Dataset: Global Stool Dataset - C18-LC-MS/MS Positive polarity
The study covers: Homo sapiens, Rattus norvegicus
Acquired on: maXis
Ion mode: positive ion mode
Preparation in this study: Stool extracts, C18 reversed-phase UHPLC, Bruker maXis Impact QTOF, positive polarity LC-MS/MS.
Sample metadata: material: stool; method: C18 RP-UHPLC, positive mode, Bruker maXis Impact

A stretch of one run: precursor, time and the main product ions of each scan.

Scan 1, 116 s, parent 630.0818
big peaks [>50%]:
196.0592; 415.0717; 178.0499
mid-size peaks [15-50%]:
240.0217; 416.0725; 454.0379; 417.0675; 482.9741
small peaks [<15%]:
304.1517; 435.0776; 136.0361; 500.9881; 363.1265; 231.0973; 409.0533; 437.1776; 125.0098; 206.0891; 210.0343; 347.0838; 326.1263; 274.0218; 391.0474; 426.2169; 453.0444; 143.1266; 481.9875; 389.0890

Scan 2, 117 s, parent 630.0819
big peaks [>50%]:
178.0489; 415.0692; 196.0581
mid-size peaks [15-50%]:
240.0248; 389.0890; 482.9764; 143.0677; 416.0721; 203.0875; 417.0663; 321.1203; 179.0587; 97.0289; 199.1095; 347.0852; 455.0316; 136.0364; 434.2037; 391.0347; 526.0646; 212.0191; 390.1057; 409.0598; 365.0816; 250.0705; 371.1109; 453.0420
small peaks [<15%]:
472.0173

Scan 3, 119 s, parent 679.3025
big peaks [>50%]:
143.0696
mid-size peaks [15-50%]:
161.0803; 185.0804
small peaks [<15%]:
243.1225; 144.0722; 203.0903; 261.1305; 97.0272; 167.0715; 101.0578; 301.1631; 111.0419; 279.1440; 127.0394; 117.0913; 196.0610; 139.0747; 157.0867

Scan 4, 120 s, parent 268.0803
big peaks [>50%]:
200.0814; 108.0450
mid-size peaks [15-50%]:
164.0333; 156.0100; 146.0222; 110.0487; 201.0825; 148.0731; 180.1016; 266.0576; 181.1028; 111.0542; 183.0537; 135.0310
small peaks [<15%]:
202.0860; 153.0412; 120.0805; 157.0099; 109.0500; 158.0061; 136.0682; 250.0715; 178.0514; 171.0797; 112.0560; 136.0355; 184.0582; 266.1390

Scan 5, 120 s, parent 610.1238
big peaks [>50%]:
415.0708
mid-size peaks [15-50%]:
218.0415; 371.0803; 389.0907; 345.1013; 416.0724; 347.0815
small peaks [<15%]:
203.0876; 143.0685; 363.1060; 196.0581; 215.1360; 414.0838; 369.0932; 415.1506; 417.0825; 417.7326; 219.0451; 413.2227; 413.0818; 387.1020; 229.1578; 244.1317; 431.0963; 197.0840; 134.0554; 388.0983; 372.0896

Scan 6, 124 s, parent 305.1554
big peaks [>50%]:
305.1558; 150.0546; 188.0693
mid-size peaks [15-50%]:
214.0179; 224.0812; 166.0491; 196.0860; 178.0564; 157.0052; 242.0910; 132.0443; 184.0851; 104.0479; 146.0597; 160.0376; 136.0377; 134.0585; 241.9932; 152.0692; 94.0661; 130.0674
small peaks [<15%]:
240.0492; 268.0565; 286.0669; 144.1046; 116.0472; 108.0443; 159.0918

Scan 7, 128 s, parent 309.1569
big peaks [>50%]:
275.0909; 225.0749; 181.0474; 129.0256; 150.0531
mid-size peaks [15-50%]:
151.0377; 231.0644; 242.0922; 276.0959; 173.0507; 196.0846; 178.0538; 214.0144; 108.0430; 280.1233; 260.0673; 224.0801; 208.0265; 274.0501; 226.0789; 226.0379
small peaks [<15%]:
196.0568; 191.1073; 188.0459; 183.0657; 307.1957; 232.0688; 242.0567

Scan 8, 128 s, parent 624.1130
big peaks [>50%]:
622.0286
small peaks [<15%]:
540.0049; 477.9879; 475.9942; 455.9854

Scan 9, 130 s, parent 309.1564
big peaks [>50%]:
275.0915; 181.0492; 225.0754; 129.0253; 231.0648
mid-size peaks [15-50%]:
260.0671; 173.0508; 196.0595; 150.0544; 178.0500; 169.0492; 190.0150; 151.0398; 179.0687; 226.0799; 214.0194; 276.0938
small peaks [<15%]:
232.0686; 153.0525; 188.0685; 108.0422; 123.0320; 259.0602; 242.0555; 205.9869; 280.1212; 159.0465; 142.0411

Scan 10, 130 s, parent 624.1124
big peaks [>50%]:
622.0286
small peaks [<15%]:
540.0048; 477.9890

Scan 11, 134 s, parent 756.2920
big peaks [>50%]:
298.0913; 316.1016
mid-size peaks [15-50%]:
196.0597; 154.0493; 280.0805; 143.0699; 299.0951; 178.0497
small peaks [<15%]:
203.0904; 317.1059; 262.0693; 166.0485; 220.0596; 97.0289; 136.0389; 185.0807; 197.0653; 244.0592; 221.1007; 208.0585; 518.1863; 160.0401; 202.0484; 145.0487; 127.0398; 300.0977; 281.0854; 148.0399

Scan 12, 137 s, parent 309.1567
big peaks [>50%]:
275.0912; 225.0752; 181.0491; 129.0257
mid-size peaks [15-50%]:
231.0647; 151.0381; 173.0517; 260.0671; 276.0950
small peaks [<15%]:
146.0348; 153.0528; 280.1204; 188.0469; 274.0480; 226.0776; 168.0478; 182.0505; 242.0561; 104.1065; 232.0687; 184.0571; 132.0396; 169.0473; 138.0281; 187.0389; 178.0489; 142.0419; 175.0612

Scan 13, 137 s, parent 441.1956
big peaks [>50%]:
245.1845
mid-size peaks [15-50%]:
199.1803; 143.0730; 110.0719
small peaks [<15%]:
246.1877; 132.1001; 97.0281; 196.0608; 166.0508; 156.0774; 195.0836; 213.1198; 200.1824; 229.1181; 232.0534; 160.0421; 155.0705; 197.0939; 134.0563; 309.1098; 154.0852; 232.0958; 246.0757; 120.0782; 178.0487; 136.0699; 216.0654; 250.0916

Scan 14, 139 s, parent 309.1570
big peaks [>50%]:
275.0904; 181.0491; 225.0747
mid-size peaks [15-50%]:
129.0252; 231.0638; 151.0376; 173.0512; 260.0670
small peaks [<15%]:
276.0934; 182.0510; 232.0676; 188.0456; 226.0780; 153.0530; 242.0562; 146.0339; 280.1215; 271.0959; 104.1064; 169.0509; 259.0595; 164.0455; 189.0522; 263.0694; 261.0676; 214.0628; 259.0215; 215.0336

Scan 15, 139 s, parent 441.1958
big peaks [>50%]:
245.1855
mid-size peaks [15-50%]:
246.1882
small peaks [<15%]:
136.0758; 196.0583; 132.1013; 143.0704; 199.1791; 113.0626; 248.0870; 385.0126; 152.0705; 127.0392; 224.0717; 167.0837; 330.1085; 439.1801; 160.0417; 353.1122; 178.0501; 249.0876; 200.1812; 130.0446; 280.0805; 297.1156; 129.1048; 263.0717; 324.1409; 161.0448

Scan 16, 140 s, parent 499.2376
big peaks [>50%]:
143.0704
mid-size peaks [15-50%]:
239.1099; 185.0789; 136.0741; 171.1095; 196.0594; 161.0798; 218.0465; 173.0700; 231.1107; 195.0839; 497.2127; 202.1133; 224.0956; 243.1215; 120.0811; 481.1482; 233.0081; 285.1238; 453.0378; 156.0078; 249.1010; 166.0520; 206.0578; 129.1027; 409.0461; 127.0405; 239.1775

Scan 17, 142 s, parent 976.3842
big peaks [>50%]:
298.0913
mid-size peaks [15-50%]:
518.1844; 143.0695; 262.0711
small peaks [<15%]:
316.1022; 299.0954; 203.0907; 280.0798; 221.1001; 185.0784; 519.1871; 279.1410; 500.1746; 204.0945; 166.0493; 220.0618; 155.0690; 300.0972; 536.1949; 232.0591; 441.1955; 117.0546

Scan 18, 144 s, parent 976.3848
big peaks [>50%]:
298.0919
mid-size peaks [15-50%]:
518.1856; 143.0691; 299.0951; 262.0694
small peaks [<15%]:
316.1010; 203.0902; 185.0800; 280.0803; 221.1024; 519.1879; 232.0610; 97.0284; 536.2020

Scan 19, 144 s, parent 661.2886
big peaks [>50%]:
143.0699
mid-size peaks [15-50%]:
203.0873; 161.0785; 550.2147; 185.0826; 167.0733; 196.0597; 127.0395; 294.0959; 166.0516; 258.1087; 126.0521; 97.0272; 523.2008; 173.0804; 350.1200; 261.1307; 269.0938; 319.1322; 262.1264; 221.0992; 101.0575; 279.1440; 479.2062; 162.0865; 181.0654; 268.1066; 444.1629

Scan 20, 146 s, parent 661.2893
big peaks [>50%]:
143.0699
mid-size peaks [15-50%]:
350.1311; 185.0791; 330.1033; 469.1742; 155.0750; 227.1068; 117.0564; 359.1406; 113.0618; 460.1685; 101.0585; 203.0895; 138.0531
small peaks [<15%]:
382.1407; 286.1181; 224.1193; 493.1506; 322.6839; 261.1363; 441.1667; 474.3999; 240.0741; 298.0917; 183.0743; 260.0858; 481.1343; 101.9487

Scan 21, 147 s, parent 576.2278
big peaks [>50%]:
379.1367; 216.0852
mid-size peaks [15-50%]:
286.0929; 217.0802; 245.1868; 173.1290; 262.0775; 166.0520; 282.0887; 141.0663; 304.0908; 244.0903; 385.1469; 110.0764; 166.0876; 333.0659; 331.1511; 445.0682; 381.1429; 215.1322; 342.1617; 157.0448; 246.1255; 559.2069
small peaks [<15%]:
148.0795; 245.0872; 361.1212; 219.0903

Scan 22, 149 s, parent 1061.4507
big peaks [>50%]:
143.0697; 203.0913
mid-size peaks [15-50%]:
221.1013; 279.1428; 185.0798
small peaks [<15%]:
261.1320; 161.0795; 243.1238; 383.1531; 144.0723; 204.0933; 155.0676; 97.0277; 179.0899; 167.0689; 201.1138; 222.1045; 280.1434; 441.1928; 186.0820; 145.0488; 325.1119; 113.0601; 384.1549

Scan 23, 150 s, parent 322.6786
big peaks [>50%]:
155.0804; 175.1175; 217.1336; 127.0867; 158.0930; 120.0797; 130.0917; 130.0481; 141.1034; 305.1632
mid-size peaks [15-50%]:
116.0673; 245.1312; 169.0965; 274.1542; 148.0406; 115.0839; 102.0563; 154.0492; 110.0723; 165.0732; 132.0402; 129.1006; 178.0475; 220.0557; 262.1585; 136.0413; 263.1459; 148.0596

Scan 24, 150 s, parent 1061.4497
big peaks [>50%]:
143.0698; 203.0904
mid-size peaks [15-50%]:
221.1015; 279.1435; 185.0792
small peaks [<15%]:
243.1228; 383.1548; 97.0279; 144.0722; 261.1316; 179.0927; 441.1983; 280.1446; 161.0806; 113.0577; 167.0694; 101.0595; 145.0503; 337.1839; 204.0938; 222.1077

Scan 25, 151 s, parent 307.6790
big peaks [>50%]:
275.0911; 181.0485; 225.0751; 129.0256
mid-size peaks [15-50%]:
231.0643; 151.0395; 260.0692; 173.0520; 110.0700; 242.0565; 276.0919
small peaks [<15%]:
146.0351; 153.0528; 112.0892; 188.0493; 182.0513; 281.1218; 232.0700; 140.0504; 120.0782; 271.0991; 189.0504; 187.0719; 274.0440; 280.1198; 164.0714; 203.0685; 156.0756

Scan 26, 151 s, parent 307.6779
big peaks [>50%]:
275.0908; 225.0741; 181.0481
mid-size peaks [15-50%]:
129.0247; 231.0643; 151.0374; 110.0697; 120.0792; 260.0683; 173.0514; 182.0522; 223.1557
small peaks [<15%]:
216.0431; 178.1340; 263.0728; 242.0550; 130.0633; 226.0780; 181.0827; 149.0631; 169.0468; 158.0571; 153.0495; 276.0938; 170.0715; 198.0659; 146.0339; 130.0922

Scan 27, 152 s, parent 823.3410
big peaks [>50%]:
143.0689; 203.0914
mid-size peaks [15-50%]:
221.0992; 145.0490; 185.0760; 383.1508; 102.0591; 298.0907; 196.0586; 127.0383; 113.0588; 243.1205; 460.1565; 350.1229; 321.1056; 97.0279; 431.1498; 712.2586; 411.1366; 117.0554; 222.1035; 651.2426
small peaks [<15%]:
155.0653; 325.1092; 210.1469; 322.6790; 622.2130; 435.1399

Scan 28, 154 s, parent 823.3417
big peaks [>50%]:
143.0697; 203.0907; 221.0981; 185.0795
mid-size peaks [15-50%]:
163.0584; 97.0285; 145.0479; 350.1237; 440.1457; 631.2392; 127.0369; 222.1112; 144.0723; 196.0581; 204.0899; 129.0549; 431.1451; 325.1171; 384.1537; 155.0698; 173.0804; 481.1107
small peaks [<15%]:
279.1393; 189.0800; 127.0741; 383.1491; 741.2794; 219.1185

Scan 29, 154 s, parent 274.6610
big peaks [>50%]:
259.1058
mid-size peaks [15-50%]:
203.1162; 257.0921; 231.1113; 108.0425
small peaks [<15%]:
158.0897; 255.1140; 175.1271; 258.0925; 186.0990; 146.0570; 196.0751; 211.0659; 103.0525; 120.0809; 129.1002; 256.1150; 187.1145; 186.0622; 150.0525; 209.1164; 273.1237; 136.0370; 184.0761; 154.9594; 161.1238; 244.1773; 125.0877

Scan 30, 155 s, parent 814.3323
big peaks [>50%]:
298.0915
mid-size peaks [15-50%]:
143.0693; 203.0886; 316.0984
small peaks [<15%]:
185.0801; 299.0926; 280.0793; 518.1835; 178.0480; 221.1008; 155.0681; 97.0290; 262.0724; 356.1339; 519.1920; 166.0495; 279.1430; 154.0466; 113.0588; 244.1245; 220.0562; 161.0826; 167.0547; 111.0424; 263.0772

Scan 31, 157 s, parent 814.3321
big peaks [>50%]:
298.0913
mid-size peaks [15-50%]:
143.0696; 518.1835
small peaks [<15%]:
356.1326; 203.0900; 299.0958; 316.1016; 280.0818; 185.0791; 262.0680; 97.0290; 166.0508; 221.1013; 155.0684; 127.0381; 113.0593; 232.0581; 178.0471; 204.0910; 196.0562; 441.2062

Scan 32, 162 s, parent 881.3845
big peaks [>50%]:
143.0699; 221.1005; 203.0891
mid-size peaks [15-50%]:
185.0813; 383.1531; 163.0574; 113.0587; 279.1407; 127.0382; 263.1356; 97.0277
small peaks [<15%]:
145.0497; 155.0686; 111.0436; 325.1146; 173.0803; 109.0287; 144.0737; 499.2434; 141.0545; 173.1302; 167.0717; 261.1304; 117.0559; 298.0947; 157.0851; 131.0701; 741.2851

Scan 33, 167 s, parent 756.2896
big peaks [>50%]:
298.0917; 316.1017
mid-size peaks [15-50%]:
196.0603; 154.0491; 143.0682; 280.0788; 317.1054; 203.0917
small peaks [<15%]:
299.0967; 97.0279; 279.1430; 178.0491; 185.0791; 221.1011; 166.0481; 231.1131; 262.0693; 155.0674; 226.0718; 197.0625; 127.0389; 220.0607; 208.0629; 372.1270; 145.0448; 513.2617; 113.0575; 111.0430

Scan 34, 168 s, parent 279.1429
big peaks [>50%]:
259.1067
mid-size peaks [15-50%]:
110.0697; 221.0802; 149.0224; 120.0809; 231.1118; 178.0597; 179.0828; 234.1233; 232.1744; 129.1062; 165.1095; 232.0987; 132.0778; 121.0887; 200.1396; 259.0310; 189.0456; 136.0415; 180.0963
small peaks [<15%]:
277.1168; 160.0407; 160.0742; 214.0832; 219.0626; 134.0941; 157.0971; 146.0237

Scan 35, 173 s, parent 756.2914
big peaks [>50%]:
316.1023; 298.0920
mid-size peaks [15-50%]:
196.0593; 154.0491; 185.0807; 280.0808; 143.0700; 203.0894; 178.0487; 97.0276; 166.0483; 208.0563; 317.1039
small peaks [<15%]:
145.0471; 299.0959; 262.0717; 221.1032; 155.0672; 220.0585; 300.1015; 117.0520; 160.0407; 113.0595; 232.0588; 136.0408; 127.0395; 281.0806; 229.1146

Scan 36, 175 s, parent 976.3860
big peaks [>50%]:
316.1016
mid-size peaks [15-50%]:
298.0909; 143.0693; 154.0493; 203.0907
small peaks [<15%]:
317.1060; 280.0810; 196.0588; 185.0807; 220.0595; 536.1971; 221.1012; 232.0581; 97.0272; 166.0485; 262.0689; 518.1819; 144.0712; 279.1429; 318.1068; 145.0475

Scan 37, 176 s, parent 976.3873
big peaks [>50%]:
316.1017; 298.0923
mid-size peaks [15-50%]:
143.0701; 203.0895; 196.0595; 317.1043; 221.1017; 280.0800; 154.0499
small peaks [<15%]:
536.1954; 185.0802; 178.0501; 262.0701; 220.0602; 299.0948; 97.0271; 756.2900; 145.0477; 279.1418; 518.1848

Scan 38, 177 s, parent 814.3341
big peaks [>50%]:
298.0916
mid-size peaks [15-50%]:
143.0702; 280.0814; 299.0949; 356.1337; 518.1859
small peaks [<15%]:
262.0686; 338.1248; 244.0591; 232.0596; 316.1009; 97.0282; 185.0791; 144.0732; 519.1885; 203.0916; 221.1035; 161.0828; 101.0570; 460.1404

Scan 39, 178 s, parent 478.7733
big peaks [>50%]:
226.1175; 217.1177
mid-size peaks [15-50%]:
129.1019; 325.1862; 198.1226; 110.0721; 136.0753; 186.1317; 181.0940; 263.1403; 115.0877; 477.1708; 120.0798; 268.1317; 202.0496; 476.2725; 200.1360; 292.0693; 143.1162; 131.0826; 138.0553; 173.1269; 260.0532; 186.0851; 477.1345; 166.0497; 173.0937; 369.1761

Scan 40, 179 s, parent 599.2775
big peaks [>50%]:
436.2224; 348.1218
mid-size peaks [15-50%]:
599.2789; 437.2247; 419.1952; 265.0845; 291.0632; 347.1368
small peaks [<15%]:
349.1248; 418.2122; 290.0801; 298.0915; 581.2454; 362.1356; 293.0789; 365.1493; 420.2004; 166.0482; 580.2656; 438.2268; 172.1441; 155.1184

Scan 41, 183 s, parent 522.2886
big peaks [>50%]:
166.0496
mid-size peaks [15-50%]:
314.0861; 296.0762; 148.0396; 309.0503; 249.0871
small peaks [<15%]:
185.1654; 334.1766; 291.0388; 167.0526; 351.2029; 268.0808; 180.0640; 236.0560; 315.0891; 149.0430; 213.1592; 110.0689; 297.0789; 317.0775; 310.0538; 185.0921; 169.0957

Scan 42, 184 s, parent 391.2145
big peaks [>50%]:
136.0745; 263.1385; 110.0707
mid-size peaks [15-50%]:
173.1284; 155.0802; 127.0864; 244.1642; 181.0955; 119.0483; 223.1550
small peaks [<15%]:
120.0816; 211.1197; 320.1594; 140.0697; 166.0501; 167.0912; 239.1119; 251.1492; 130.0841; 147.1118; 264.1402; 189.1241; 166.0860; 193.1088; 148.0400; 137.0794; 145.0961; 138.0882

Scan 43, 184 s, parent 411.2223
big peaks [>50%]:
391.1235
mid-size peaks [15-50%]:
301.0927; 409.1338; 136.0750; 392.1272
small peaks [<15%]:
120.0813; 302.0940; 146.0608; 319.1017; 166.0512; 250.1169; 191.0833; 99.0417; 255.0859; 347.1360; 148.0359; 273.0970; 249.0836; 373.1127; 129.1036; 130.0852; 244.0896; 296.0677; 162.0548; 303.0626; 219.1114; 256.0916; 186.0992

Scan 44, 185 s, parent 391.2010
big peaks [>50%]:
263.1384; 216.0863; 300.1091; 136.0748
mid-size peaks [15-50%]:
127.0858; 110.0710; 240.0868; 173.1270; 155.0811; 372.0164; 244.1633; 344.0213; 246.0989; 217.0879; 120.0800; 320.1593; 264.1396; 181.0963; 201.1226
small peaks [<15%]:
217.1332; 268.0818; 230.1022; 204.0845; 223.1544; 148.0367; 173.0886; 212.1038; 195.0784

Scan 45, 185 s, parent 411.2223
big peaks [>50%]:
391.1234; 301.0927
mid-size peaks [15-50%]:
409.1349; 392.1252; 319.1013
small peaks [<15%]:
146.0576; 110.0724; 136.0757; 302.0923; 257.0984; 409.1874; 136.0386; 133.0628; 130.0850; 129.1019; 269.1013; 187.0494; 205.0940; 146.0233; 111.0422; 250.1184; 258.0770; 173.0744; 315.1042; 251.0993; 373.1098; 148.0401; 293.0771

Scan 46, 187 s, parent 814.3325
big peaks [>50%]:
298.0919; 316.1026
mid-size peaks [15-50%]:
143.0703; 154.0491; 280.0805; 196.0595; 317.1057
small peaks [<15%]:
185.0797; 299.0943; 262.0697; 203.0901; 166.0485; 518.1875; 161.0793; 220.0589; 536.1941; 261.1321; 244.0575; 178.0484; 232.0596; 113.0592; 101.0600; 160.0390; 281.0804; 279.1427; 144.0738; 127.0382; 167.0700

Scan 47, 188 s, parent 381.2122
big peaks [>50%]:
120.0798
mid-size peaks [15-50%]:
347.0665; 201.1229; 141.1025; 129.1019; 365.0748; 315.2015; 226.1535; 249.1253; 192.0622; 187.1424; 110.0681; 186.1253; 121.0849
small peaks [<15%]:
233.1669; 103.0545; 244.1621; 136.0396; 349.0811; 235.1075; 136.0744; 210.0801; 156.0780; 218.1496; 102.0533; 239.1664; 194.0901; 277.1185

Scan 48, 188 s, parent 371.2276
big peaks [>50%]:
121.0644; 179.1055
mid-size peaks [15-50%]:
160.0380; 161.0930; 156.0719; 218.0781; 134.0600; 133.0850; 133.0628; 110.0711
small peaks [<15%]:
136.0385; 129.1000; 192.0656; 178.0531; 164.0377; 196.1411; 148.0391; 218.0441; 197.1276; 132.0435; 355.0887; 120.0792; 355.1272; 122.0715; 153.0434; 236.0897; 240.0560; 192.1136

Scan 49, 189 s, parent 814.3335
big peaks [>50%]:
298.0918; 316.1016
mid-size peaks [15-50%]:
143.0698; 154.0488; 196.0597; 185.0798; 317.1050; 280.0806; 299.0944; 178.0472; 203.0896
small peaks [<15%]:
262.0690; 220.0608; 161.0803; 208.0593; 166.0497; 536.1925; 197.0627; 202.0473; 97.0285; 243.1231; 261.1327; 244.0589; 113.0592; 144.0717; 232.0587; 155.0708; 167.0706

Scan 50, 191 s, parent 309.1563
big peaks [>50%]:
129.0252; 151.0382
mid-size peaks [15-50%]:
173.0510; 242.0914; 274.0461; 110.0466
small peaks [<15%]:
275.0910; 275.0527; 134.0581; 181.0480; 203.0913; 225.0754; 250.0823; 259.0224; 293.0884; 181.0763; 231.0652; 198.0205; 187.0363; 115.0295; 251.0894; 260.0697; 274.0819; 176.0480; 153.0422; 215.0320; 172.0733; 104.1065

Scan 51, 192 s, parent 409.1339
big peaks [>50%]:
391.1220; 407.1873
mid-size peaks [15-50%]:
301.0907; 409.1339; 349.1814; 392.1263
small peaks [<15%]:
136.0746; 302.0962; 393.0655; 251.1017; 227.1039; 301.1303; 350.1866; 228.1096; 367.1204; 319.1046; 110.0713; 257.1030; 216.0599; 120.0833; 183.0765; 146.0219; 129.1003; 298.0928; 226.0942; 283.1234; 375.0601; 229.1584
